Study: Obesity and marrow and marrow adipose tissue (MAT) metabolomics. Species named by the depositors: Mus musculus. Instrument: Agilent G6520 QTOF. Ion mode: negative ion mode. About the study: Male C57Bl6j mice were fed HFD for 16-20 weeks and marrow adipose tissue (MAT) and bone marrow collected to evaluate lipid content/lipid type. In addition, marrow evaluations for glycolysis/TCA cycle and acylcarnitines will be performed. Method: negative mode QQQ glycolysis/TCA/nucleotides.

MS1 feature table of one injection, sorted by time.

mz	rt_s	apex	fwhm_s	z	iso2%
290.911	54	9.2e2	10	-	-
529.291	54	8.5e2	45	-	-
515.279	54	7.8e2	7	-	-
501.261	54	7.7e2	5	-	-
209.068	55	1.1e3	17	-	-
326.024	55	9.1e2	36	-	-
503.274	55	8.6e2	9	-	-
421.224	56	1.2e3	5	-	-
489.274	56	8.5e2	8	-	-
402.999	56	8.1e2	39	-	-
253.017	57	1.0e3	10	-	-
177.042	58	8.8e2	36	-	-
331.097	58	8.3e2	20	-	-
304.065	59	7.9e2	41	-	-
461.269	60	9.2e2	36	-	-
241.218	62	7.9e2	57	-	-
421.226	63	1.3e3	34	-	-
311.910	64	1.2e3	35	-	-
325.184	64	1.0e3	18	-	-
275.107	64	8.5e2	34	-	-
259.921	64	7.7e2	12	-	-
180.990	65	1.1e3	66	-	-
257.929	65	8.5e2	11	-	-
470.255	65	7.8e2	35	-	-
250.979	66	8.6e2	8	-	-
314.907	68	1.5e3	75	-	-
341.033	68	9.5e2	17	-	-
329.095	70	1.4e3	40	-	-
198.956	70	1.0e3	32	-	-
253.219	70	7.8e2	67	-	-
338.899	71	8.3e2	24	-	-
265.148	72	8.8e2	17	-	-
297.030	72	8.1e2	17	-	-
257.927	73	1.1e3	58	-	-
250.039	75	1.1e3	45	-	-
330.979	75	1.0e3	14	-	-
331.100	76	8.5e2	21	-	-
253.017	77	8.3e2	10	-	-
119.020	78	1.3e3	29	-	-
212.933	78	9.4e2	21	-	-
263.057	79	1.2e3	39	-	-
326.020	79	7.9e2	19	-	-
180.992	81	9.7e2	15	-	-
335.907	82	7.7e2	10	-	-
337.899	83	8.7e2	20	-	-
380.978	84	1.0e3	30	-	-
270.901	87	1.1e3	62	-	-
281.249	90	1.1e3	23	-	-
230.987	91	1.1e3	38	-	-
658.300	91	9.4e2	14	-	-
863.406	91	8.4e2	10	-	-
469.191	92	1.6e3	4	-	-
643.295	92	1.6e3	6	-	-
417.324	92	1.5e3	6	-	-
625.291	92	1.2e3	13	1	-
330.975	92	8.4e2	9	-	-
799.379	92	7.9e2	6	-	-
767.364	92	7.9e2	13	-	-
601.268	93	2.1e3	8	-	-
569.254	93	1.8e3	6	-	-
715.335	93	1.7e3	7	1	-
729.346	93	1.7e3	9	-	-
581.275	93	1.4e3	6	-	-
771.366	93	1.4e3	8	-	-
747.343	93	1.3e3	4	-	-
685.322	93	1.3e3	9	-	-
629.286	93	1.2e3	10	-	-
701.330	93	1.2e3	7	-	-
637.325	93	1.0e3	4	-	-
481.204	93	1.0e3	6	-	-
609.293	93	1.0e3	7	-	-
773.362	93	9.9e2	7	-	-
693.329	93	9.7e2	7	-	-
829.398	93	7.9e2	10	-	-
483.203	94	1.8e3	6	-	-
659.303	94	1.5e3	7	-	-
713.339	94	1.4e3	8	-	-
523.237	94	1.3e3	6	-	-
687.314	94	1.1e3	8	-	-
765.349	94	1.0e3	8	-	-
647.312	94	1.0e3	9	-	-
475.247	94	9.9e2	8	-	-
551.267	94	9.8e2	7	-	-
741.348	94	9.6e2	10	-	-
815.382	94	9.5e2	10	-	-
549.274	94	8.8e2	7	-	-
761.345	94	7.9e2	13	-	-
193.056	95	1.1e3	38	-	-
703.325	95	9.9e2	10	-	-
656.314	95	8.7e2	9	-	-
651.305	95	7.7e2	7	-	-
135.895	95	7.7e2	30	-	-
665.329	96	1.3e3	8	-	-
275.106	96	1.2e3	21	-	-
819.380	96	9.3e2	12	-	-
433.188	97	1.0e3	7	-	-
719.348	97	8.1e2	10	-	-
507.245	97	7.9e2	8	-	-
779.383	97	7.7e2	8	-	-
504.282	98	2.0e3	12	-	-
516.277	98	2.0e3	10	-	-
390.130	98	1.8e3	8	-	-
500.253	98	1.7e3	7	-	-
402.995	98	1.2e3	8	-	-
263.055	98	1.2e3	14	-	-
416.151	98	1.2e3	6	-	-
636.344	98	1.1e3	13	-	-
680.341	98	1.0e3	16	-	-
330.085	98	9.5e2	8	-	-
542.275	98	9.1e2	4	-	-
328.019	98	8.2e2	7	-	-
505.278	99	1.9e3	4	-	-
372.138	99	1.7e3	11	-	-
407.281	99	1.7e3	14	-	-
474.240	99	1.6e3	24	-	-
250.045	99	1.3e3	9	-	-
705.347	99	1.3e3	6	-	-
532.298	99	1.3e3	7	-	-
402.145	99	1.2e3	6	-	-
297.031	99	1.1e3	8	-	-
374.146	99	1.1e3	9	-	-
367.067	99	1.0e3	4	-	-
498.247	99	1.0e3	5	-	-
356.999	99	1.0e3	10	-	-
450.107	99	9.8e2	9	-	-
403.189	99	8.6e2	6	-	-
329.096	100	2.3e3	11	-	-
304.064	100	2.0e3	8	-	-
431.183	100	1.8e3	5	-	-
664.338	100	1.7e3	19	-	-
528.278	100	1.6e3	6	-	-
415.182	100	1.5e3	12	-	-
544.287	100	1.5e3	4	-	-
559.268	100	1.4e3	6	-	-
416.265	100	1.1e3	8	-	-
257.927	100	1.1e3	15	-	-
343.109	100	1.1e3	7	-	-
725.356	100	1.0e3	12	-	-
707.355	100	9.7e2	6	1	-
556.301	100	9.2e2	6	-	-
422.122	100	8.5e2	7	-	-
259.924	100	8.4e2	15	-	-
661.368	101	2.0e3	6	-	-
317.096	101	1.9e3	11	-	-
253.019	101	1.7e3	11	-	-
691.344	101	1.5e3	5	-	-
250.983	101	1.4e3	13	-	-
346.099	101	1.3e3	8	-	-
360.143	101	1.2e3	11	-	-
546.300	101	1.2e3	4	-	-
291.101	101	1.1e3	11	-	-
318.067	101	1.1e3	7	-	-
672.336	101	1.1e3	8	-	-
377.096	101	7.8e2	6	-	-
696.340	101	7.8e2	12	-	-
424.107	101	7.7e2	6	-	-
164.837	102	1.5e3	14	-	-
177.038	102	9.7e2	5	-	-
646.313	102	9.7e2	8	-	-
306.062	102	8.9e2	7	-	-
132.869	103	1.4e3	13	-	-
817.376	103	1.2e3	8	-	-
418.230	103	1.1e3	10	-	-
195.034	103	1.1e3	10	-	-
740.371	103	9.6e2	13	-	-
506.276	103	8.0e2	11	-	-
667.318	104	2.4e3	14	1	-
845.405	104	2.4e3	19	1	-
579.294	104	2.4e3	8	-	-
444.241	104	2.3e3	21	-	-
709.350	104	2.2e3	10	-	-
409.167	104	2.2e3	8	-	-
551.260	104	2.1e3	5	1	-
829.401	104	2.1e3	17	1	-
801.379	104	2.0e3	17	-	-
813.396	104	2.0e3	5	-	-
815.390	104	1.9e3	19	-	-
827.401	104	1.9e3	9	-	-
811.404	104	1.9e3	19	-	-
642.307	104	1.8e3	4	-	-
658.310	104	1.8e3	7	-	-
797.389	104	1.7e3	5	1	94
843.402	104	1.6e3	11	-	-
885.428	104	1.4e3	15	-	-
901.438	104	1.4e3	20	-	-
712.346	104	1.3e3	6	-	-
498.236	104	1.3e3	6	-	-
889.430	104	1.3e3	16	-	-
620.297	104	1.3e3	12	-	-
887.425	104	1.2e3	14	-	-
855.415	104	1.2e3	22	-	-
572.293	104	1.2e3	7	-	-
871.426	104	1.2e3	18	-	-
873.413	104	1.2e3	8	-	-
779.375	104	1.2e3	7	-	-
630.296	104	1.1e3	8	-	-
881.414	104	1.1e3	11	-	-
933.450	104	1.1e3	12	-	-
853.410	104	1.1e3	21	-	-
895.428	104	9.8e2	20	-	-
758.375	104	9.0e2	5	-	-
766.366	104	9.0e2	8	-	-
694.344	104	8.8e2	5	-	-
509.231	105	2.4e3	6	-	-
429.186	105	2.1e3	6	-	-
395.156	105	2.0e3	7	-	-
446.235	105	1.7e3	19	-	-
700.352	105	1.3e3	10	-	-
781.380	105	1.3e3	17	-	-
407.182	105	1.3e3	6	-	-
379.160	105	1.2e3	4	-	-
682.346	105	1.2e3	15	-	-
857.405	105	1.1e3	7	-	-
554.259	105	1.1e3	5	-	-
670.320	105	1.1e3	10	-	-
650.320	105	1.0e3	13	-	-
648.298	105	8.8e2	6	-	-
520.266	105	8.4e2	10	-	-
141.017	106	8.5e2	7	-	-
462.262	108	1.5e3	7	-	-
820.377	108	8.0e2	8	-	-
289.057	109	1.5e3	10	-	-
849.405	109	1.4e3	23	-	-
921.437	109	1.0e3	10	-	-
865.409	109	1.0e3	16	-	-
775.368	110	2.1e3	20	-	-
875.420	110	1.5e3	23	-	-
514.261	110	1.3e3	10	-	-
468.226	110	1.1e3	33	-	-
592.294	110	9.3e2	10	-	-
800.385	110	9.2e2	13	-	-
768.371	110	8.8e2	10	-	-
479.221	111	2.0e3	20	-	-
574.255	111	1.4e3	17	-	-
774.371	111	1.3e3	13	-	-
809.391	111	1.3e3	24	-	-
919.436	111	1.3e3	11	-	-
905.436	111	1.2e3	19	-	-
566.290	111	1.2e3	9	-	-
851.410	111	1.1e3	19	-	-
770.387	111	1.0e3	15	-	-
937.444	111	9.7e2	14	-	-
659.542	111	9.1e2	10	-	-
709.343	112	2.4e3	14	1	108
847.409	112	2.0e3	19	-	-
616.286	112	1.9e3	22	-	-
723.347	112	1.8e3	14	1	-
861.408	112	1.8e3	12	-	-
813.391	112	1.8e3	13	-	-
116.908	112	1.7e3	12	-	-
542.252	112	1.6e3	19	-	-
859.411	112	1.6e3	20	-	-
879.413	112	1.6e3	18	-	-
793.380	112	1.4e3	22	-	-
688.317	112	1.3e3	13	-	-
825.400	112	1.3e3	16	-	-
841.402	112	1.2e3	17	-	-
772.376	112	1.2e3	15	-	-
873.426	112	1.1e3	10	-	-
562.270	112	1.1e3	14	-	-
865.418	112	1.1e3	15	-	-
919.446	112	1.1e3	18	-	-
935.453	112	1.1e3	16	-	-
869.428	112	9.7e2	12	-	-
917.444	112	9.3e2	17	-	-
923.448	112	8.0e2	9	-	-
563.272	113	2.5e3	19	-	-
507.256	113	2.4e3	11	-	-
551.266	113	2.3e3	13	-	-
761.352	113	2.3e3	17	1	110
791.372	113	2.3e3	25	1	-
465.221	113	2.3e3	19	-	-
759.358	113	2.2e3	18	-	-
819.387	113	2.0e3	21	1	93
767.365	113	2.0e3	17	-	-
751.361	113	2.0e3	14	1	-
739.360	113	1.9e3	28	-	-
723.334	113	1.9e3	16	1	-
387.175	113	1.9e3	10	-	-
341.181	113	1.8e3	7	-	-
831.400	113	1.8e3	20	-	-
777.367	113	1.8e3	17	-	-
817.391	113	1.7e3	20	-	-
843.412	113	1.6e3	10	-	-
269.139	113	1.6e3	7	-	-
833.398	113	1.6e3	12	-	-
781.366	113	1.6e3	17	-	-
530.284	113	1.6e3	6	-	-
863.413	113	1.5e3	20	-	-
87.010	113	1.4e3	18	-	-
877.422	113	1.4e3	21	-	-
760.373	113	1.4e3	8	-	-
351.143	113	1.4e3	5	-	-
546.258	113	1.4e3	8	-	-
837.393	113	1.3e3	8	-	-
393.273	113	1.3e3	15	-	-
664.346	113	1.2e3	6	-	-
881.423	113	1.2e3	13	-	-
482.228	113	1.2e3	15	-	-
588.282	113	1.2e3	6	-	-
596.297	113	1.2e3	12	-	-
99.046	113	1.1e3	13	-	-
885.441	113	1.1e3	10	-	-
867.426	113	1.0e3	13	-	-
913.434	113	9.9e2	13	-	-
897.426	113	9.5e2	13	-	-
151.078	113	8.9e2	11	-	-
915.446	113	8.6e2	17	-	-
510.246	113	8.3e2	8	-	-
419.206	114	2.5e3	17	-	-
665.327	114	2.4e3	18	1	-
459.213	114	2.4e3	9	-	-
241.111	114	2.4e3	16	-	-
415.200	114	2.4e3	8	-	-
735.351	114	2.2e3	21	-	-
801.388	114	2.2e3	11	1	-
407.192	114	2.2e3	18	-	-
609.288	114	2.2e3	23	-	-
381.148	114	2.2e3	20	-	-
785.377	114	2.2e3	20	1	-
345.157	114	2.1e3	10	-	-
721.333	114	2.1e3	21	-	-
271.120	114	2.0e3	16	-	-
719.342	114	2.0e3	21	-	-
401.194	114	2.0e3	15	-	-
737.366	114	1.8e3	26	-	-
347.170	114	1.8e3	19	-	-
211.099	114	1.6e3	6	-	-
823.393	114	1.6e3	10	-	-
500.224	114	1.5e3	9	-	-
841.411	114	1.5e3	19	-	-
325.168	114	1.4e3	16	-	-
576.262	114	1.4e3	14	-	-
835.395	114	1.4e3	20	-	-
494.246	114	1.4e3	13	-	-
797.380	114	1.3e3	15	-	-
622.325	114	1.3e3	12	-	-
857.412	114	1.3e3	23	-	-
377.183	114	1.2e3	16	-	-
570.271	114	1.2e3	18	-	-
363.169	114	1.2e3	5	-	-
795.388	114	1.2e3	24	-	-
137.096	114	1.2e3	12	-	-
624.312	114	1.1e3	14	-	-
127.041	114	1.1e3	11	-	-
893.424	114	1.0e3	17	-	-
418.223	114	1.0e3	6	-	-
891.424	114	9.7e2	20	-	-
695.338	115	2.5e3	21	1	-
417.214	115	2.5e3	7	-	-
419.211	115	2.4e3	11	-	-
313.063	115	2.3e3	8	-	-
769.381	115	2.1e3	13	-	-
395.166	115	1.9e3	15	-	-
301.154	115	1.7e3	9	-	-
297.137	115	1.7e3	7	-	-
355.161	115	1.6e3	14	-	-
783.377	115	1.6e3	23	-	-
779.362	115	1.6e3	18	-	-
379.168	115	1.5e3	7	-	-
839.396	115	1.5e3	20	-	-
111.045	115	1.5e3	17	-	-
446.226	115	1.3e3	7	-	-
634.294	115	1.3e3	18	-	-
604.275	115	1.2e3	16	-	-
416.257	115	1.2e3	8	-	-
680.353	115	1.2e3	10	-	-
512.236	115	1.1e3	16	-	-
742.362	115	1.1e3	21	-	-
706.345	115	1.0e3	9	-	-
520.238	115	1.0e3	9	-	-
668.320	115	8.8e2	12	-	-
679.340	116	2.5e3	22	-	-
435.223	116	2.4e3	9	-	-
357.179	116	2.3e3	11	-	-
317.161	116	2.2e3	8	-	-
725.345	116	2.1e3	18	-	-
421.197	116	2.0e3	15	-	-
397.157	116	1.8e3	14	-	-
169.087	116	1.6e3	11	-	-
139.077	116	1.6e3	14	-	-
125.097	116	1.6e3	13	-	-
632.286	116	1.6e3	17	-	-
522.264	116	1.3e3	6	-	-
837.402	116	1.3e3	21	-	-
227.127	116	1.2e3	10	-	-
97.066	116	1.2e3	12	-	-
215.095	116	1.2e3	12	-	-
652.312	116	1.2e3	16	-	-
217.109	116	1.2e3	14	-	-
440.187	116	1.1e3	19	-	-
339.155	116	1.1e3	10	-	-
626.302	116	9.6e2	14	-	-
708.333	116	8.4e2	9	-	-
118.905	117	2.2e3	19	-	-
423.181	117	2.2e3	18	-	-
437.196	117	2.2e3	15	-	-
385.178	117	1.9e3	7	-	-
667.307	117	1.9e3	8	-	-
622.317	117	1.8e3	14	-	-
